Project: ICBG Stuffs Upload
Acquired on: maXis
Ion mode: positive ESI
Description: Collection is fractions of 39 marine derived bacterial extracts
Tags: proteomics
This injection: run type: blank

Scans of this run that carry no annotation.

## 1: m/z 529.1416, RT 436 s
Mass      Relative
529.143   100
172.152   69
130.157   51
505.032   44
276.198   43
489.008   41
369.002   40
134.044   39
173.181   34
209.982   34

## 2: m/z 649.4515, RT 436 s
Mass      Relative
649.447   100
646.529   66
647.515   38
647.188   33
309.205   24
342.309   18
645.503   15
647.416   15
167.051   13
344.968   12

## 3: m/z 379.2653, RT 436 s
Mass      Relative
172.151   100
340.302   42
253.033   41
379.263   33
309.139   26
283.029   25
102.085   23
72.899    22
200.052   21
211.026   20

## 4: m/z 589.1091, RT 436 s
Mass      Relative
172.156   100
587.383   82
309.197   77
382.355   76
587.421   71
149.046   67
587.356   66
285.011   65
207.040   65
388.953   64

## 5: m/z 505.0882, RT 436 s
Mass      Relative
400.981   100
225.039   66
149.042   66
401.989   60
343.000   53
440.151   48
397.118   48
344.976   42
402.963   41
419.985   39

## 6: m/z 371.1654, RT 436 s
Mass      Relative
268.974   100
266.997   86
352.387   81
250.970   61
136.904   60
284.013   56
176.123   55
208.033   52
209.020   51
74.106    50

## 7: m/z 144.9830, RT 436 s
Mass      Relative
123.960   100
103.957   50
121.975   42
133.956   31
105.954   30
131.957   28

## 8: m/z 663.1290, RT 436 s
Mass      Relative
663.125   100
661.486   54
172.150   37
603.025   37
604.047   35
438.978   27
230.011   27
326.116   27
157.157   26
377.140   26

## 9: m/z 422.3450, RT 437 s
Mass      Relative
422.342   100
147.068   10
197.095   10
149.045   9
139.128   9
251.066   9
98.095    9
123.160   9
223.066   9
150.985   8

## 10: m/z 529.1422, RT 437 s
Mass      Relative
172.152   100
246.168   51
527.341   51
527.382   51
173.153   46
388.959   46
285.008   39
527.444   35
130.161   34
134.067   33

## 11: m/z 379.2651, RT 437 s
Mass      Relative
172.150   100
199.038   25
253.015   25
272.032   20
285.006   17
175.154   17
118.072   16
338.904   16
102.071   16
170.135   16

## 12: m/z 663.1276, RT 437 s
Mass      Relative
661.438   100
661.449   89
660.443   61
460.907   60
147.070   53
530.909   45
172.152   44
135.079   39
233.994   38
254.966   38

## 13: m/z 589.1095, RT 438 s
Mass      Relative
586.381   100
488.902   71
520.941   66
587.404   64
172.152   58
387.966   54
404.964   51
223.062   49
374.957   47
589.102   47

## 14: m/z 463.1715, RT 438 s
Mass      Relative
225.043   100
299.060   77
281.048   47
223.061   41
300.065   39
226.044   32
267.000   30
209.028   24
283.028   20
150.054   19

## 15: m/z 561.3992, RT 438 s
Mass      Relative
561.395   100
225.038   15
559.131   11
299.066   7
346.958   7
223.067   7
344.976   6
326.962   6
149.041   6
213.088   6

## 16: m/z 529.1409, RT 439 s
Mass      Relative
529.139   100
172.150   77
246.168   45
404.968   33
327.009   26
231.086   23
130.157   20
397.108   20
149.045   20
176.031   19

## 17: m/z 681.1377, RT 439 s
Mass      Relative
681.136   100
679.172   22
677.472   18
678.480   16
679.426   14
679.054   12
678.179   10
250.137   10
679.444   9
383.337   9

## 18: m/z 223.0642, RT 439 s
Mass      Relative
209.011   100
191.001   91
151.025   54
207.032   47
210.008   31
178.958   24
154.984   21
196.977   20
133.013   19
164.983   18

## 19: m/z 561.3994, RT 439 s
Mass      Relative
561.396   100
225.038   12
223.058   9
559.374   6
460.949   6
559.131   5
149.044   5
472.930   4
207.032   4
458.904   4

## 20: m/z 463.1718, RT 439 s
Mass      Relative
225.043   100
299.061   71
207.032   36
266.998   22
281.052   21
223.064   21
282.050   21
211.006   19
149.046   18
300.057   16

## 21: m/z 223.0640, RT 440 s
Mass      Relative
191.001   100
209.011   98
207.032   37
151.023   28
191.998   26
208.032   22
210.014   21
214.982   21
171.015   18
174.954   18

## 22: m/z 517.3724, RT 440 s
Mass      Relative
517.370   100
225.047   11
515.372   8
297.978   7
414.223   7
268.135   6
352.979   6
356.947   6
283.030   5
226.039   5

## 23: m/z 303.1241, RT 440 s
Mass      Relative
212.236   100
209.015   52
119.087   50
223.062   50
182.100   49
94.065    48
209.044   48
166.946   47
50.990    46
155.081   45

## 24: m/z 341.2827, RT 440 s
Mass      Relative
268.981   100
284.023   64
252.993   62
91.054    48
257.944   47
269.027   46
308.909   44
179.070   43
138.091   42
192.983   42

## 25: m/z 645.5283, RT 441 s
Mass      Relative
645.523   100
643.545   27
172.152   23
195.086   21
177.079   20
223.118   16
205.107   14
149.047   13
161.080   12
522.942   11

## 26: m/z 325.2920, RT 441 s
Mass      Relative
194.992   100
213.016   84
268.986   70
179.004   68
151.026   66
232.846   63
212.038   61
115.062   58
171.023   58
203.047   57

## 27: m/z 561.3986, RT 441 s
Mass      Relative
561.405   100
225.043   68
288.268   53
559.125   52
399.019   50
344.979   50
281.146   48
559.395   45
223.068   41
207.029   40

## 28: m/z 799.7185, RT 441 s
Mass      Relative
382.349   100
400.359   42
383.351   21
401.361   12
172.151   9
190.163   8
402.358   7
384.351   5
131.088   3
149.100   3

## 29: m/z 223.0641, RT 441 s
Mass      Relative
209.013   100
191.000   77
207.032   59
192.008   29
198.957   29
151.024   29
162.967   28
211.019   24
169.036   23
192.964   19

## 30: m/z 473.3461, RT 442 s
Mass      Relative
473.342   100
146.099   19
149.047   14
268.974   12
269.009   10
326.977   10
406.975   8
382.346   8
404.975   8
135.033   7

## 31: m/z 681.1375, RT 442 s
Mass      Relative
681.135   100
679.171   35
678.172   28
678.492   21
677.479   18
382.352   16
679.437   14
383.355   14
422.345   13
535.975   13

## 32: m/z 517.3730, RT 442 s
Mass      Relative
517.372   100
478.325   12
225.049   11
515.375   9
337.946   8
406.970   8
146.124   8
162.981   8
227.022   8
296.069   8

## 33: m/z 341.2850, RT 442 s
Mass      Relative
252.979   100
269.979   60
268.981   48
321.266   48
270.988   47
254.964   43
282.331   41
339.375   40
270.173   37
178.976   34

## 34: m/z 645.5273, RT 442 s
Mass      Relative
645.526   100
643.539   43
177.075   18
172.151   16
195.085   14
149.044   14
167.054   14
205.139   10
516.135   9
131.087   9

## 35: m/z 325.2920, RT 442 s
Mass      Relative
228.994   100
284.048   67
256.261   66
207.053   62
213.004   61
238.985   61
115.065   60
276.941   59
150.970   58
183.978   58

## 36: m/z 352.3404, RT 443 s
Mass      Relative
225.046   100
207.033   33
191.005   28
223.063   24
227.019   23
209.041   21
159.125   20
108.082   20
207.082   19
317.276   18

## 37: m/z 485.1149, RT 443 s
Mass      Relative
485.112   100
227.042   95
359.027   88
283.040   72
365.142   64
225.044   62
483.326   57
133.048   53
401.175   48
456.307   45

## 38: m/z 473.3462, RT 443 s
Mass      Relative
473.343   100
146.099   33
382.353   28
268.979   22
270.992   21
149.044   20
471.337   18
167.060   15
148.116   15
133.057   14

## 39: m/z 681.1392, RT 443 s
Mass      Relative
681.139   100
679.169   33
678.174   25
678.491   22
382.348   19
678.458   16
167.055   16
677.468   16
270.274   15
535.970   15

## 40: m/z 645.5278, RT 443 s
Mass      Relative
645.527   100
205.108   36
643.542   28
177.078   26
172.152   25
163.060   19
223.119   13
642.932   13
207.096   13
642.425   12

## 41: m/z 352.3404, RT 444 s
Mass      Relative
207.032   100
225.043   59
99.064    30
105.072   28
127.087   23
209.024   23
223.061   21
107.083   20
222.190   19
175.151   18

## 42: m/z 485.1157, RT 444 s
Mass      Relative
485.111   100
342.992   59
359.030   56
225.045   54
133.047   42
301.050   41
327.013   37
209.016   37
420.170   37
227.039   35

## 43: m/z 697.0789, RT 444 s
Mass      Relative
697.076   100
371.164   11
694.455   10
149.045   10
694.950   10
422.341   7
695.115   7
693.471   7
313.143   7
308.092   6

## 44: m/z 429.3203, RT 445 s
Mass      Relative
429.319   100
326.962   40
149.044   23
344.974   22
388.269   18
202.108   18
167.049   18
427.336   15
135.033   14
168.055   14

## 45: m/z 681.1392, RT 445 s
Mass      Relative
681.133   100
679.178   40
382.348   29
677.480   22
678.183   20
577.010   17
371.171   13
637.993   12
383.348   12
534.973   11

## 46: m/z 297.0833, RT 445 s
Mass      Relative
266.998   100
225.038   92
283.035   56
284.061   34
209.012   33
265.015   29
161.070   28
227.031   27
244.988   26
228.999   26

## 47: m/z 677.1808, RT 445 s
Mass      Relative
677.183   100
675.098   47
675.473   38
674.760   35
536.971   34
286.008   32
386.969   31
149.046   25
341.303   22
658.895   22

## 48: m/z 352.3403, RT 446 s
Mass      Relative
225.041   100
225.064   75
208.029   53
209.012   53
207.030   50
225.098   38
231.204   36
285.106   35
133.042   34
97.049    33

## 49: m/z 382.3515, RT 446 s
Mass      Relative
382.348   100
172.152   51
102.072   10
130.105   9
173.156   9
269.015   8
148.112   7
170.133   6
254.023   6
368.329   5

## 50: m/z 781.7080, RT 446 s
Mass      Relative
382.350   100
383.351   41
422.340   14
384.350   11
172.152   6
423.347   5
381.278   5
382.269   4
379.262   4
779.535   3

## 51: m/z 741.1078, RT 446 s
Mass      Relative
738.148   100
738.973   95
738.474   89
172.150   88
737.985   82
737.500   81
739.134   78
341.268   71
382.348   44
422.335   44

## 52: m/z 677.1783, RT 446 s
Mass      Relative
677.178   100
675.101   41
534.966   38
418.998   35
674.771   31
675.449   29
536.967   25
661.255   20
147.070   19
382.339   19

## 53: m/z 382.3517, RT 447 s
Mass      Relative
382.351   100
172.151   58
340.304   11
148.121   10
269.013   9
173.154   8
253.010   6
255.023   5
170.136   5
213.013   5

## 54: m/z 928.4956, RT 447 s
Mass      Relative
529.139   100
531.137   35
530.139   33
422.342   15
532.136   14
925.644   6
172.151   5
423.348   5
926.653   4
926.093   3

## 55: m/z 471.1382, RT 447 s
Mass      Relative
146.100   100
340.343   96
149.045   61
382.350   61
270.991   54
268.982   53
359.049   47
151.023   42
210.218   42
345.022   42

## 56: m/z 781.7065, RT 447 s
Mass      Relative
382.350   100
383.352   27
422.340   13
384.353   11
381.273   4
172.149   4
424.335   3
423.347   3
383.268   3
371.159   3

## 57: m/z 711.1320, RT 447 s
Mass      Relative
711.125   100
708.485   29
707.492   27
422.342   21
371.163   16
311.309   13
423.343   12
400.987   11
557.250   11
652.495   10

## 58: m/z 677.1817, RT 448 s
Mass      Relative
677.178   100
675.456   33
675.108   25
281.199   18
674.774   18
534.960   16
215.148   13
135.133   13
674.445   13
642.416   13

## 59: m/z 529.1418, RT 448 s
Mass      Relative
529.139   100
172.152   27
328.993   20
527.377   17
344.981   17
149.043   16
271.000   15
330.961   13
345.016   12
135.080   10

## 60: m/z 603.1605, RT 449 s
Mass      Relative
603.156   100
285.000   15
223.065   14
375.194   14
458.916   13
181.072   12
116.966   11
398.102   11
437.786   10
50.017    10
